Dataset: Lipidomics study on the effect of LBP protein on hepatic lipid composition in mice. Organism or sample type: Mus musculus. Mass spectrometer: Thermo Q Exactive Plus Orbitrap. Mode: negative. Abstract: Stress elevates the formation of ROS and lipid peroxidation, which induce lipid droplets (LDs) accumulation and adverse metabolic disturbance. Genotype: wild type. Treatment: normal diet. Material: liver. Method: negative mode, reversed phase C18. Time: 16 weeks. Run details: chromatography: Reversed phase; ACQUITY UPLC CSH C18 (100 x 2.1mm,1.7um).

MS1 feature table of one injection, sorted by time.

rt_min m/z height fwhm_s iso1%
4.16 513.340 4.2e4 125 -
4.16 663.246 4.0e4 14 -
4.16 233.929 3.9e4 73 -
4.16 645.364 3.9e4 9 -
4.18 550.279 1.3e5 10 -
4.18 601.276 9.9e4 12 47
4.18 468.300 5.4e4 7 -
4.18 595.259 5.3e4 11 -
4.21 523.259 4.1e4 8 -
4.23 514.815 4.2e4 38 -
4.25 664.377 6.1e4 10 -
4.25 728.808 5.9e4 23 -
4.25 558.916 5.4e4 54 -
4.25 450.842 4.3e4 131 -
4.30 249.806 8.5e4 15 -
4.30 430.859 5.9e4 170 -
4.30 403.262 5.0e4 12 -
4.32 214.952 4.5e4 22 -
4.32 650.799 4.4e4 81 -
4.32 622.406 4.4e4 8 -
4.32 214.992 3.9e4 28 -
4.34 530.802 4.2e4 20 -
4.37 372.899 2.3e5 236 -
4.37 316.885 1.0e5 283 -
4.37 427.856 4.1e4 68 -
4.37 469.867 4.1e4 19 -
4.39 604.868 4.1e4 18 -
4.39 582.805 3.8e4 31 -
4.39 452.275 3.8e4 15 -
4.39 676.794 3.8e4 16 -
4.41 248.898 1.4e5 282 -
4.41 660.820 7.8e4 134 -
4.43 378.855 4.4e4 68 -
4.43 486.349 4.3e4 79 -
4.46 329.231 5.6e4 189 -
4.48 247.808 1.7e5 23 -
4.52 718.786 3.8e4 57 -
4.55 508.337 1.6e5 11 31
4.55 482.873 7.5e4 116 -
4.55 654.803 5.1e4 50 -
